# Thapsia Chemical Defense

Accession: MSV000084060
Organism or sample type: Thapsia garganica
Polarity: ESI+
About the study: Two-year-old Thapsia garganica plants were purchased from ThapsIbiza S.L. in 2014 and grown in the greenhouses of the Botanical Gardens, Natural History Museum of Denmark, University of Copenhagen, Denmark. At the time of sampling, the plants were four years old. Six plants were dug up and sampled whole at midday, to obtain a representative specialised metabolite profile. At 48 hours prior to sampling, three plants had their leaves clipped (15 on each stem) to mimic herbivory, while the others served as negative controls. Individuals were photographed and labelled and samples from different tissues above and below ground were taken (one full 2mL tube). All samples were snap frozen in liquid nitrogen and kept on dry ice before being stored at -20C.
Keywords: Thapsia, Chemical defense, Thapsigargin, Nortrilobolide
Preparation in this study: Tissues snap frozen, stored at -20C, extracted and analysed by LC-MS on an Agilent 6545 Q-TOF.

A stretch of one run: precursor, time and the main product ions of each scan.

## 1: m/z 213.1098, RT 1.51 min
mz,intensity
213.1095,100
151.0031,8
131.9485,12
125.9859,8
124.9559,6
114.9709,8
101.9386,6
96.9606,13
86.9517,8
84.9598,14

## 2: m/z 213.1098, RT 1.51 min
mz,intensity
213.1136,14
194.9605,21
132.9729,25
132.0023,29
126.9699,16
96.9615,25
94.9644,11
84.9593,100
57.0687,18
55.9340,64

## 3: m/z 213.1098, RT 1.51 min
mz,intensity
96.9616,12
86.9516,5
84.9585,54
82.0471,3
81.9977,31
72.9353,21
62.9801,28
55.9733,4
55.9346,100

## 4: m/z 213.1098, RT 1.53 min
mz,intensity
213.1099,100
196.0021,4
142.9642,4
126.9725,3
125.9853,13
113.9635,6
99.9862,6
96.9609,22
85.9450,8
84.9597,23

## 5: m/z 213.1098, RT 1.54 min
mz,intensity
107.0060,4
106.9541,67
100.9314,15
97.9684,36
84.9589,32
56.9410,100
55.9335,80
54.9899,13
53.9382,36
40.9709,18

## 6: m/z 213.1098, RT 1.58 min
mz,intensity
132.9739,70
131.9281,73
125.9846,40
123.0459,68
96.9601,100
84.9584,39
83.9290,69
71.0490,49
69.0682,60
55.9327,68

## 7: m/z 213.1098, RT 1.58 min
mz,intensity
196.0850,24
132.9881,7
132.9748,22
86.9533,68
85.0254,19
84.9593,67
72.9375,29
56.9579,13
56.9425,67
40.9695,100

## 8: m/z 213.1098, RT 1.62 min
mz,intensity
115.0131,28
112.9888,41
110.9855,28
106.9517,6
100.9314,11
84.9590,71
79.0540,80
72.9362,49
55.9339,100
40.9695,5

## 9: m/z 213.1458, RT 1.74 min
mz,intensity
101.1378,18
100.9824,3
100.9317,61
84.9935,2
84.9587,71
72.9373,24
58.9940,36
56.9420,28
55.9551,5
55.9333,100

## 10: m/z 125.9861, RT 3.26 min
mz,intensity
112.9542,5
85.0034,2
84.9594,100
75.9606,3
57.9323,5
56.9628,3
41.0011,3
40.9691,98

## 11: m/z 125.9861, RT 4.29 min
mz,intensity
67.9324,43
43.9002,55
40.9688,100

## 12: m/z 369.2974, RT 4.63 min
mz,intensity
340.3922,17
300.1761,5
202.9368,3
202.8826,9
202.8545,20
202.8276,94
60.0804,100

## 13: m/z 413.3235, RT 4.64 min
mz,intensity
413.3262,100
239.4158,10
186.2908,5
186.2488,14
186.2233,77
143.5390,10
115.9967,39

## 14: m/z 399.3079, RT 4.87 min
mz,intensity
335.1531,100
182.1443,50

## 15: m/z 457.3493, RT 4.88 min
mz,intensity
457.3497,100
455.0867,1
454.7030,2
439.2233,1
377.2686,3
359.2582,4
337.2738,5
195.0008,2
120.9649,11
67.0550,1

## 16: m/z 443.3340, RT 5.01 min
mz,intensity
443.4400,2
443.3263,100

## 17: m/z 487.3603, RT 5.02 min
mz,intensity
487.3597,100
485.4470,5
365.1497,10
335.1679,10
319.6657,4
150.9465,23
142.0608,10
136.9330,7
72.0874,10
59.0608,8

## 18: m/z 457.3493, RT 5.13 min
mz,intensity
457.3500,100
455.0203,1
439.2226,2
374.9629,1
359.2502,1
337.2715,2
120.9635,1
67.0550,1

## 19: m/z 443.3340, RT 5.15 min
mz,intensity
443.3340,100
405.4959,2

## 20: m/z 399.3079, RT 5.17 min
mz,intensity
399.3074,100
99.9660,6
99.9550,24

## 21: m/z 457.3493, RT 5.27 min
mz,intensity
457.3507,100
454.9771,3
439.2196,3
421.3966,4
377.2648,5
359.2538,7
338.2769,9
337.2729,23
195.0028,6
120.9648,5

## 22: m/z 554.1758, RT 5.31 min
mz,intensity
445.1218,6
371.1007,62
355.9699,6
355.0699,100
281.0500,25
266.9980,19
223.0640,67
207.0317,13
191.0012,7
73.0461,8

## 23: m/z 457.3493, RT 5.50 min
mz,intensity
457.3484,100
455.1285,4
374.8204,4
195.0013,8
166.0295,24
107.0816,9
83.0836,2
81.0688,22
67.0525,2
55.0523,14

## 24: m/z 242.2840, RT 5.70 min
mz,intensity
242.2858,100
99.1180,5
85.1018,11
71.0863,28
57.0694,10

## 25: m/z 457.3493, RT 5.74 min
mz,intensity
457.3511,100
455.6917,1
455.0282,1
454.9024,1
423.2540,3
337.2743,2
321.1069,1
261.2206,2
178.0959,3
140.0705,1

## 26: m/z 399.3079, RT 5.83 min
mz,intensity
399.3105,100
312.9782,11
271.1235,2
271.0775,34

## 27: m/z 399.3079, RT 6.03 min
mz,intensity
262.9641,92
230.1875,48
193.6826,100
158.2340,66
100.4246,38

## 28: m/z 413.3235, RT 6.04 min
mz,intensity
413.3207,65
311.5255,10
311.4849,21
217.1327,4
217.1035,37
177.7744,90
118.4377,4
118.4064,100

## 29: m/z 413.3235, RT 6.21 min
mz,intensity
413.3268,100
360.3840,2
360.3577,14
217.1062,2
60.0738,5
60.0438,46

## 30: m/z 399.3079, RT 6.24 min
mz,intensity
377.8768,20
73.0284,100

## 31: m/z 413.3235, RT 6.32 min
mz,intensity
413.3185,100
321.8631,33
241.8592,3

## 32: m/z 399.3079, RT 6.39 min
mz,intensity
399.3048,100
384.8492,73
339.1871,77
307.6887,7
65.9981,7
65.9681,50

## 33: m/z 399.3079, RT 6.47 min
mz,intensity
399.3063,100
318.7953,4
243.9748,36
238.8698,6
45.0321,98

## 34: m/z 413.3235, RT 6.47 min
mz,intensity
413.3205,43
199.1203,10
199.0926,54
171.1860,8
59.0586,100

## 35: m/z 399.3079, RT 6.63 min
mz,intensity
110.4211,100

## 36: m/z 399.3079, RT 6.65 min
mz,intensity
399.3069,100
381.9592,11
326.0673,26
69.5397,29
59.2265,56

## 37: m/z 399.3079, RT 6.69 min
mz,intensity
399.3062,13
253.1341,14
57.0828,14
57.0701,100
44.0493,66

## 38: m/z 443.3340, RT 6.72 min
mz,intensity
443.3347,100
261.1295,5

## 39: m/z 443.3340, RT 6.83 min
mz,intensity
325.0443,100

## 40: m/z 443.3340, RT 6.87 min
mz,intensity
443.3338,100
440.8967,6

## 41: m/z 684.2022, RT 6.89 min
mz,intensity
401.9858,12
355.0698,22
341.0195,100
281.0518,30
267.9961,9
266.9987,51
221.0837,87
207.0319,48
147.0643,40
73.0465,88

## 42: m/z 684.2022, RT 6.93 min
mz,intensity
400.9842,8
355.0669,17
341.0177,100
281.0529,15
266.9977,37
221.0844,53
208.0335,9
207.0329,23
147.0648,44
73.0464,47

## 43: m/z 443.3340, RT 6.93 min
mz,intensity
443.3376,100
388.6770,3
348.6599,7

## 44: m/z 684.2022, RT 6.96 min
mz,intensity
400.9838,7
355.0706,22
341.0196,97
324.9862,8
281.0511,11
266.9987,21
221.0838,37
207.0325,25
147.0651,51
73.0463,100

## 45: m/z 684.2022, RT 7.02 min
mz,intensity
400.9856,13
355.0722,22
341.0186,100
324.9874,10
281.0516,22
266.9989,22
221.0836,31
207.0322,20
147.0651,35
73.0467,65

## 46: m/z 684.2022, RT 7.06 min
mz,intensity
684.2008,37
430.0868,8
429.0896,100
355.0706,53
341.0174,19
295.1012,10
281.0518,19
277.1969,5
221.0827,18
207.0308,10

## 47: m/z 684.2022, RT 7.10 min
mz,intensity
400.9866,21
355.0666,13
341.0178,100
281.0491,21
266.9987,24
222.0851,10
221.0831,30
207.0318,67
147.0662,33
73.0463,67

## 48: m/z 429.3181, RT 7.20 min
mz,intensity
429.3144,100
61.8883,5

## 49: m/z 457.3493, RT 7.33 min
mz,intensity
457.3553,100
310.0157,54

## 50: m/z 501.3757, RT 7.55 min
mz,intensity
501.3744,100
499.3165,1

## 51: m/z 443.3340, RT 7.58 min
mz,intensity
443.3389,100
344.9977,4
261.1296,31
56.8912,11

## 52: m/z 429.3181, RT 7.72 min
mz,intensity
429.3226,100
426.9015,5
368.8235,10

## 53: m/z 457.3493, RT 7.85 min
mz,intensity
457.3485,100
260.1340,11

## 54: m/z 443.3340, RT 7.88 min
mz,intensity
443.3333,100
385.2874,6

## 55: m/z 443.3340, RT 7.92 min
mz,intensity
443.3388,100
46.0719,7
46.0367,71

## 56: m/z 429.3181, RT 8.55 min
mz,intensity
429.3192,100
42.1527,1

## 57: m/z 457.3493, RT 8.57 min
mz,intensity
457.3438,100
455.4682,12
275.1384,7
275.1081,33
61.0479,37

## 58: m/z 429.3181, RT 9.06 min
mz,intensity
429.7823,3
429.7296,1
429.4199,2
429.3798,6
429.3202,100
429.2787,10

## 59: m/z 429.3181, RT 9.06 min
mz,intensity
429.3157,100
141.8382,3

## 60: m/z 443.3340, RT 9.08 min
mz,intensity
443.3362,100
236.7896,6

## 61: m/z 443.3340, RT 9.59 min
mz,intensity
443.3370,100
440.7151,4
261.1298,25
45.0538,5
45.0327,60

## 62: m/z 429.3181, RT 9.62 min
mz,intensity
396.3969,7
261.1271,100

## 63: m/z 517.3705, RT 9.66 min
mz,intensity
517.3697,100
514.7033,2
349.3825,1
349.1783,6
186.2229,27

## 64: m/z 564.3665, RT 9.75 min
mz,intensity
496.7741,6
496.3582,3
496.3203,3
496.2378,100
375.3575,4
102.0902,19
92.9214,4
60.0673,4
60.0441,41

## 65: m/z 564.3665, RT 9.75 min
mz,intensity
564.3737,27
428.7056,10
170.9788,14
160.0261,3
159.9699,86
102.1382,3
102.0904,67
60.0844,7
60.0437,100

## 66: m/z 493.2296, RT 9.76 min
mz,intensity
475.2189,4
461.2071,27
212.9887,6
198.9758,5
157.1197,2
157.0887,3
157.0250,3
156.9632,100
124.9375,29
62.9807,39

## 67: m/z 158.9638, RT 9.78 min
mz,intensity
91.1211,25
91.0267,6
90.9769,100
